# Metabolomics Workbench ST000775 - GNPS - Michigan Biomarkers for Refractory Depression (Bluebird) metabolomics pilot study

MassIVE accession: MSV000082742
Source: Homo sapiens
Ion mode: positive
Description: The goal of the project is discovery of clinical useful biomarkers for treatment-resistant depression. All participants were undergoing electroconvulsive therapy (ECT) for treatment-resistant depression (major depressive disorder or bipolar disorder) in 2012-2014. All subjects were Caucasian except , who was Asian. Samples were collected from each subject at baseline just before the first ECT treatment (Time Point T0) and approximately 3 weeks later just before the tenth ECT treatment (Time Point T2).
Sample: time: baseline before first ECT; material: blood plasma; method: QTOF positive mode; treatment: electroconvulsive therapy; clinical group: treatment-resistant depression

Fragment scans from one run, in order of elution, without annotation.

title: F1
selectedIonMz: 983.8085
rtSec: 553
429.370|100.0%
983.803|88.2%
445.367|62.6%
503.421|5.9%
430.379|4.2%
427.360|3.5%
789.625|2.8%

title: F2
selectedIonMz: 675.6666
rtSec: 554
640.629|100.0%
360.353|78.6%
675.664|23.0%
658.642|3.0%

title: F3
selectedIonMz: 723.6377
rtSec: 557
723.636|100.0%
59.062|11.0%
664.649|10.8%
370.360|8.5%
608.576|7.2%
369.350|4.8%
706.564|2.5%
706.502|2.2%
663.484|2.2%
607.363|2.1%
367.327|2.0%
721.303|1.7%
706.526|1.7%
681.644|1.6%
370.343|1.2%
338.234|1.2%
688.647|1.1%
365.350|0.8%
83.088|0.8%

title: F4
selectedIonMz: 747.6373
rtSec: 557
747.647|100.0%
88.077|17.0%
59.065|8.5%
553.624|6.4%
640.622|6.0%
687.639|5.2%
184.070|4.2%
641.658|3.8%
641.632|3.0%
681.612|2.9%
745.194|2.5%
681.640|2.4%
89.082|2.2%
681.671|2.1%
70.068|2.1%
641.618|2.1%
687.603|1.9%
195.038|1.7%
89.073|1.2%
745.313|1.0%
679.617|0.9%
69.048|0.9%
360.352|0.7%
277.313|0.6%
90.094|0.5%

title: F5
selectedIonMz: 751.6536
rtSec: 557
751.649|100.0%
59.063|17.3%
733.681|15.0%
734.552|8.6%
370.369|6.1%
452.369|1.7%

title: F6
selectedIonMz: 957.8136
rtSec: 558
957.812|100.0%
897.627|29.7%
429.370|22.3%
430.376|19.2%
445.369|7.2%
239.003|6.6%
763.603|6.4%
446.367|5.5%
897.709|4.2%
646.496|3.7%
648.503|3.3%
940.726|2.4%
896.624|2.3%
646.473|2.0%
603.525|2.0%
922.705|2.0%
922.772|1.8%
647.496|1.8%
59.063|1.7%
940.665|1.7%
922.744|1.6%
604.549|1.6%
300.191|1.3%
640.643|1.3%
940.779|1.3%
640.619|1.2%
578.525|1.1%
240.000|1.0%

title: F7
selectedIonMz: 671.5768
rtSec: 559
369.354|100.0%
671.576|88.1%
636.607|43.7%
654.526|9.8%
303.231|8.5%
257.233|7.2%
367.344|6.7%
147.118|5.8%
161.135|5.6%
654.616|4.7%
243.212|4.3%
247.248|4.1%
314.278|3.8%
189.170|3.8%
287.270|3.6%
135.116|3.4%
217.206|3.2%
119.090|3.0%
149.130|2.7%
313.266|2.7%
175.147|2.6%
451.363|2.6%
285.239|2.6%
425.415|2.5%
398.365|2.5%
245.227|2.4%
368.166|2.4%
159.124|2.3%

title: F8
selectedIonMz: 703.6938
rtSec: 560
703.689|100.0%
184.073|31.8%
685.544|5.3%
343.272|4.8%
369.359|4.7%
316.181|3.8%
344.264|3.6%
685.571|3.1%
335.227|2.8%
334.205|2.4%
317.198|2.3%
369.335|1.9%
315.195|1.7%
686.162|1.7%
333.199|1.6%

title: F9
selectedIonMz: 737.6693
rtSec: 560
576.502|100.0%
440.383|97.7%
464.383|85.1%
439.381|71.4%
463.380|50.1%
59.063|34.7%
438.364|34.0%
437.357|30.2%
548.481|28.2%
575.501|21.7%
492.410|21.2%
604.539|18.7%
491.407|16.0%
520.440|11.6%
579.531|9.6%
720.612|7.3%
465.401|5.4%
494.423|5.1%
735.250|4.7%
604.572|4.2%

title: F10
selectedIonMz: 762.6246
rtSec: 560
680.620|100.0%
465.393|25.6%
463.378|13.0%
601.517|12.0%
573.485|7.1%
491.411|6.5%
545.453|5.7%
702.598|5.3%
519.443|4.1%
745.632|3.0%
184.075|2.5%

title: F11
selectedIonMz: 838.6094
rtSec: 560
778.589|100.0%
838.616|66.3%
419.247|10.8%
565.481|5.3%
543.445|5.0%
577.511|4.9%
761.506|4.2%
773.538|4.2%
551.503|3.7%
680.618|2.9%
599.514|2.6%
821.677|2.2%
577.537|2.0%
791.540|2.0%

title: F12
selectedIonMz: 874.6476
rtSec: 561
680.621|100.0%
874.649|88.7%
217.019|49.9%
195.037|7.2%

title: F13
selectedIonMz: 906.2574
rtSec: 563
906.253|100.0%
429.086|17.5%
355.069|12.4%
341.015|5.1%
281.050|4.0%
221.084|3.6%
503.105|1.7%
415.034|1.3%
295.103|1.2%
267.002|1.0%
207.035|0.9%
578.519|0.8%
889.221|0.7%
489.055|0.7%
147.063|0.7%
400.985|0.6%
563.079|0.6%
577.127|0.5%
651.142|0.5%
299.063|0.5%
632.487|0.5%

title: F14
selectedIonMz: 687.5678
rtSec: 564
687.564|100.0%
369.351|35.2%
319.226|13.6%
301.214|3.4%
161.134|1.7%
203.177|1.2%
135.116|0.9%
147.118|0.9%
259.245|0.9%
247.240|0.8%

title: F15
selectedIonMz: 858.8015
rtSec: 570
547.471|100.0%
195.035|52.0%
841.691|20.4%
549.485|11.9%
196.040|7.5%
575.500|7.3%
599.506|5.2%
601.518|4.4%
763.502|3.8%
184.073|3.6%
793.556|3.6%
613.482|3.3%
775.550|3.1%
116.968|3.0%
59.063|2.2%
561.451|2.2%
782.723|2.0%

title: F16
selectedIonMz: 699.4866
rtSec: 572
699.492|100.0%
601.517|24.1%
579.533|20.6%
682.487|4.7%
59.063|2.1%
447.254|1.9%
382.331|1.8%
639.178|1.3%
505.281|1.2%
426.327|1.1%
366.319|1.0%
601.564|0.9%
120.969|0.8%
253.266|0.8%
369.344|0.7%
195.047|0.7%
579.490|0.6%
505.249|0.6%
429.301|0.5%
400.360|0.5%

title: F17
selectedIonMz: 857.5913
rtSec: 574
195.037|100.0%
857.595|67.2%
774.546|26.6%
762.514|26.5%
792.550|19.3%
59.063|17.8%
797.538|13.1%
840.697|12.0%
792.582|11.6%
737.443|11.3%
184.073|10.8%
762.565|9.4%
822.605|9.1%
797.470|7.1%
840.564|6.9%
663.557|6.6%
854.876|6.5%
797.439|6.3%
60.064|4.7%
116.973|4.4%
758.573|4.4%
762.469|4.0%
579.443|3.8%
840.656|3.7%
839.492|3.7%
822.685|3.7%
798.540|3.6%
795.404|3.6%

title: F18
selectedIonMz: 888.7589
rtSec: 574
888.758|100.0%
871.730|32.0%
615.497|31.8%
575.502|18.9%
589.485|13.9%
577.520|11.2%
591.500|10.3%
853.731|6.0%
601.518|4.4%
277.218|2.7%
573.490|2.5%
591.533|2.3%
597.494|1.8%
543.446|1.5%
853.772|1.5%
593.513|1.1%
313.283|1.1%
603.536|1.0%
576.491|0.9%
599.500|0.8%
261.219|0.8%
569.463|0.7%
263.243|0.7%
587.469|0.7%
335.266|0.7%
597.474|0.7%

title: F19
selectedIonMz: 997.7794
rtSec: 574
445.371|100.0%
429.378|30.9%
446.373|21.6%
503.431|16.0%
430.376|14.1%
939.720|10.5%
428.368|7.2%
403.353|6.9%
488.487|5.6%
937.603|5.3%
167.073|5.0%
427.372|4.5%
184.076|4.3%
893.594|3.8%
195.041|3.0%
980.809|3.0%
485.425|2.8%
100.111|2.4%
59.062|2.3%
139.081|2.1%
503.397|2.1%
503.412|2.1%
485.402|2.1%

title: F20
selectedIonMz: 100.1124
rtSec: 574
55.058|100.0%
83.088|74.5%
100.115|53.5%
53.041|4.0%

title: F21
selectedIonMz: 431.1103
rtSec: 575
237.083|100.0%
195.036|74.7%
116.968|17.5%
431.113|7.9%
134.979|3.7%

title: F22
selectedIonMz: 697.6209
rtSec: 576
582.533|100.0%
369.345|72.7%
59.064|52.6%
662.630|43.4%
580.513|18.0%
580.538|13.5%
680.599|9.8%
547.475|8.8%
679.652|4.9%
679.699|4.9%
582.573|4.5%

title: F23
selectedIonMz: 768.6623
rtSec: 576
184.076|100.0%
551.496|83.0%
751.645|81.9%
579.514|64.4%
578.520|62.0%
627.541|61.5%
750.714|53.9%
467.382|53.7%
523.481|47.4%
369.350|44.1%
493.421|38.2%
468.415|37.2%
577.490|36.7%
577.522|36.7%
550.486|35.9%
750.766|34.0%
523.447|32.8%
191.102|31.7%
522.463|30.6%
509.450|30.2%
495.422|29.8%
495.455|27.7%
579.542|27.3%
151.072|27.0%
490.507|25.4%
470.412|24.9%
750.734|23.6%
751.690|21.0%

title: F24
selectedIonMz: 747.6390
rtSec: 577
747.640|100.0%
59.062|5.1%
467.406|3.8%
491.388|3.4%
184.068|3.0%
465.384|2.5%
599.503|2.1%
743.611|1.8%
712.514|1.5%
491.426|1.3%
649.502|1.0%

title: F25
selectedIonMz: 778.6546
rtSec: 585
481.424|100.0%
519.439|54.1%
743.621|44.4%
561.488|38.9%
505.423|36.2%
575.501|35.0%
479.411|30.2%
507.440|22.4%
547.476|21.4%
533.454|17.5%
589.524|16.6%
473.332|13.5%
535.474|12.6%
522.522|11.1%
221.049|10.5%
491.408|8.9%
603.536|6.3%
493.417|5.5%
761.672|5.1%
761.631|5.0%
491.346|4.3%
760.756|4.3%
521.462|4.0%
577.526|3.2%
493.434|3.1%
263.236|3.0%
521.442|2.8%
461.298|2.6%

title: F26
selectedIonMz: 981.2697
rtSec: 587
981.274|100.0%
430.086|9.3%
898.712|8.8%
429.379|7.3%
899.702|6.7%
429.087|6.2%
937.699|5.9%
282.049|5.5%
787.570|5.5%
898.679|5.0%
195.034|4.9%
786.610|4.5%
355.082|4.1%
281.036|3.7%
503.115|3.6%
184.077|3.6%
504.112|3.5%
838.710|3.5%
221.084|3.4%
355.064|3.2%
281.054|2.9%
787.629|2.9%
341.022|2.6%
963.760|2.2%
921.555|2.2%
903.329|2.2%
847.683|2.1%
787.600|2.0%

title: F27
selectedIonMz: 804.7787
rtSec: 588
507.441|100.0%
601.515|53.4%
505.425|50.0%
522.522|29.1%
587.500|28.8%
545.455|26.4%
519.440|22.1%
787.686|16.9%
559.467|15.0%
573.487|14.6%
561.483|13.8%
509.458|13.6%
533.455|12.1%
540.531|8.7%
786.759|7.8%
531.439|6.5%
561.504|6.0%
547.471|4.7%
786.788|4.7%
263.237|3.8%
521.466|3.3%
745.492|3.0%
575.507|2.9%
802.108|2.8%
284.297|2.6%
548.536|2.6%
547.454|2.4%
769.672|2.3%

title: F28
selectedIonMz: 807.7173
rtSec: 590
807.718|100.0%
59.063|12.8%
184.074|1.1%
509.463|0.8%
508.444|0.7%
604.526|0.7%
790.778|0.7%
805.119|0.7%
748.560|0.6%
744.435|0.6%
507.435|0.5%

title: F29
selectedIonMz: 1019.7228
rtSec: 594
1019.735|100.0%
195.037|56.4%
825.700|13.7%
899.714|10.5%
959.715|9.4%
824.703|8.4%
653.453|4.5%
797.676|3.5%
901.741|3.2%
873.717|2.6%
597.479|2.6%
116.968|2.5%
964.700|2.2%
874.693|2.1%
873.695|2.1%
825.650|2.0%
874.664|1.6%
698.557|1.4%
143.119|1.3%

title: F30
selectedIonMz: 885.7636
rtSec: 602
885.754|100.0%
59.064|23.9%
882.928|2.5%
882.834|1.3%
868.733|0.9%

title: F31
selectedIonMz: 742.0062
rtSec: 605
742.006|100.0%
577.849|30.9%
659.929|14.2%
369.352|1.2%
706.681|1.1%
468.398|1.1%
524.474|0.8%
576.856|0.8%
739.647|0.8%

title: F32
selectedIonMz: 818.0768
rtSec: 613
518.532|100.0%
252.268|19.3%
800.771|14.9%
800.807|12.3%
520.538|8.7%
537.471|6.5%
509.457|5.4%
523.474|4.9%
184.073|4.6%
782.700|3.7%
519.469|3.6%
544.531|2.5%
518.959|2.4%

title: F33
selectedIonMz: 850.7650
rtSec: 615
850.764|100.0%
551.498|13.7%
577.508|12.6%
575.495|12.0%
576.492|10.0%
549.483|9.9%
552.499|8.3%
573.485|8.3%
550.484|8.0%
601.518|7.5%
553.502|7.4%
547.471|7.0%
603.526|4.6%
604.532|3.8%
578.506|3.4%
833.744|3.1%
605.541|2.6%
815.681|2.4%
574.479|2.2%
555.513|2.2%
554.506|2.1%
548.467|1.9%
602.514|1.7%
799.601|1.6%
605.514|1.5%
579.534|1.5%
846.757|1.5%
815.640|1.4%

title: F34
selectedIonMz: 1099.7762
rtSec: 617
905.747|100.0%
1099.781|90.3%
195.036|67.9%
904.745|26.9%
116.968|3.4%
877.739|2.8%
903.721|2.1%
878.756|2.1%

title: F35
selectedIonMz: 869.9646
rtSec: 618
572.582|100.0%
855.756|42.0%
852.829|41.9%
573.477|31.5%
572.552|27.6%
598.488|26.4%
597.487|21.9%
855.710|21.0%
599.502|17.6%
852.780|17.5%
570.556|15.7%
852.717|14.0%
811.635|10.2%
574.485|8.6%
250.247|7.6%
577.514|5.7%
570.528|5.7%
570.579|5.7%
587.582|2.9%
575.489|2.9%
250.257|2.8%
552.531|2.8%
313.271|2.1%

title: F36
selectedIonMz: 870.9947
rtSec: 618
575.503|100.0%
573.483|82.5%
597.488|76.1%
853.721|60.0%
599.500|22.9%
571.470|16.2%
603.534|16.2%
549.486|10.7%
551.500|10.3%
835.713|10.3%
577.522|8.3%
233.188|7.8%
313.277|7.4%
337.278|6.9%
261.220|6.2%
601.518|5.3%
263.235|4.4%
523.460|4.3%
572.578|3.7%
547.466|3.5%
259.212|2.7%
590.589|2.6%
243.210|2.5%
812.589|2.4%
625.519|2.4%
606.586|2.4%
268.261|2.3%

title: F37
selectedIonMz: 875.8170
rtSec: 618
577.509|100.0%
578.513|86.4%
601.510|78.3%
858.752|75.1%
576.504|71.4%
602.513|70.0%
600.506|39.8%
575.497|33.4%
579.526|29.7%
580.528|22.2%
574.488|13.6%
840.742|9.8%
599.498|8.6%
603.524|6.7%
604.527|6.7%
872.963|6.1%
264.240|3.5%
263.232|3.3%
262.224|3.2%
573.490|2.8%
857.755|2.7%
261.221|2.7%
314.279|2.4%
265.245|2.0%

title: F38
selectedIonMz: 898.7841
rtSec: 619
601.513|100.0%
599.498|99.8%
881.753|93.5%
898.778|65.8%
603.529|41.1%
625.517|22.6%
575.501|21.2%
863.746|20.1%
263.237|12.3%
339.289|10.9%
895.903|8.8%
337.274|8.4%
261.222|8.1%
603.123|7.8%
597.486|7.2%
265.253|6.5%
245.227|4.6%
602.917|4.2%
601.105|3.9%
525.466|3.9%
617.512|3.9%
319.263|3.6%
602.552|3.5%
627.533|3.4%
597.579|2.7%
769.635|2.7%
543.474|2.7%
573.486|2.6%

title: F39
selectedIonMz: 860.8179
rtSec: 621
563.501|100.0%
601.517|98.0%
561.486|90.9%
587.502|57.8%
575.503|49.1%
843.742|29.0%
603.533|11.4%
573.487|11.3%
589.518|11.2%
577.519|8.0%
263.238|6.9%
565.518|6.1%
858.004|6.0%
825.732|5.7%
339.290|3.7%
265.253|3.2%
299.258|2.9%
245.227|2.3%
615.532|2.1%
547.470|2.0%

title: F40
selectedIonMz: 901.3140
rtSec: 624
901.311|100.0%
579.525|91.5%
578.520|81.9%
601.508|48.3%
596.855|41.3%
577.512|36.8%
627.524|35.0%
883.763|33.2%
602.517|28.3%
600.505|28.1%
884.766|25.2%
603.526|24.6%
580.525|22.7%
612.881|22.7%
597.865|22.6%
626.522|22.0%
604.534|18.5%
605.542|13.5%
599.499|11.5%
628.527|11.3%
613.893|11.2%
576.507|11.1%
288.242|7.0%
340.296|6.7%
339.290|6.2%
625.522|6.0%
287.239|5.5%
314.276|5.5%

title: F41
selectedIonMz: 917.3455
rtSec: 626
612.884|100.0%
917.341|78.2%
613.891|76.5%
611.879|19.6%
614.896|12.7%
610.910|3.0%
914.406|2.9%

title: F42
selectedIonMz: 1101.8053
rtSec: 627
1101.799|100.0%
195.036|85.0%
907.755|46.3%
906.757|18.1%
116.969|5.5%
879.753|3.4%
874.766|3.3%
905.773|3.2%
217.019|2.8%
880.733|1.9%
875.775|1.9%
907.827|1.8%

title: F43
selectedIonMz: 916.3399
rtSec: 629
611.876|100.0%
612.883|95.6%
916.334|89.6%
613.890|56.6%
610.873|19.8%
614.895|8.6%
913.398|3.7%
609.901|3.0%
59.063|2.3%

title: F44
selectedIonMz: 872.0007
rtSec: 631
574.591|100.0%
572.571|82.0%
575.506|45.0%
577.519|36.7%
854.834|32.9%
563.504|30.0%
537.488|19.9%
252.269|17.8%
573.483|16.6%
599.491|15.6%
854.723|13.2%
576.508|11.5%
574.484|11.3%
250.251|11.2%
600.503|9.8%
600.617|9.3%
598.484|9.2%
598.507|8.6%
599.513|8.6%
574.505|7.0%
576.612|6.0%
313.271|5.4%
591.539|5.2%
855.725|4.9%
854.782|4.7%
551.502|4.7%
600.527|4.7%
601.532|4.6%

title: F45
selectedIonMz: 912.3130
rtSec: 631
912.312|100.0%
609.867|29.2%
608.861|28.5%
607.854|27.2%
610.873|20.6%
611.878|15.1%
612.885|9.1%
894.863|4.8%
613.890|3.9%
591.537|3.7%
601.513|3.4%
603.527|3.2%
599.498|2.8%
627.531|2.2%
606.842|2.1%
577.513|1.6%
625.518|1.6%
883.776|1.5%
613.518|1.4%
605.544|1.3%
264.268|0.9%
339.289|0.8%
615.526|0.8%
895.756|0.7%
265.252|0.7%
614.633|0.7%
909.381|0.7%
575.501|0.6%

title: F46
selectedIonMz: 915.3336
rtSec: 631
915.329|100.0%
611.879|67.1%
610.872|63.4%
612.885|44.3%
613.891|17.8%
609.863|8.1%
614.892|2.7%

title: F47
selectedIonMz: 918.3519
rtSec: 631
613.889|100.0%
918.347|79.7%
614.898|29.7%
612.885|29.0%
611.899|4.6%
915.405|3.3%
615.898|2.3%

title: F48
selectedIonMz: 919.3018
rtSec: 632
614.895|100.0%
613.891|73.0%
615.901|10.6%
612.886|8.3%

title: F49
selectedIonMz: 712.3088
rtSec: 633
369.347|100.0%
677.629|60.2%
495.446|57.9%
439.371|48.5%
369.376|33.4%
137.139|27.1%
411.339|23.5%
467.382|12.5%

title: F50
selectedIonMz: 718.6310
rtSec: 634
371.358|100.0%
718.624|95.5%
372.364|76.4%
370.355|62.4%
369.351|15.8%
373.372|13.5%
163.140|7.0%
184.075|5.1%
373.353|5.1%
135.115|3.3%
149.125|3.3%
233.226|3.1%
176.156|3.0%
189.166|2.8%
161.137|2.7%
701.614|2.7%
162.134|2.6%
204.183|2.5%
399.878|2.3%
701.626|2.3%
245.220|2.2%
374.202|2.2%

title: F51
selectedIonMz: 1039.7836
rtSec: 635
195.036|100.0%
881.754|31.7%
957.769|21.2%
986.748|20.5%
983.607|10.2%
857.767|7.4%
845.705|6.3%
982.775|5.6%
932.769|5.5%
116.969|4.6%
856.758|4.2%
845.670|4.2%
986.799|3.4%
881.793|3.2%
855.741|3.2%
1004.726|2.3%
881.706|2.1%
829.728|2.1%
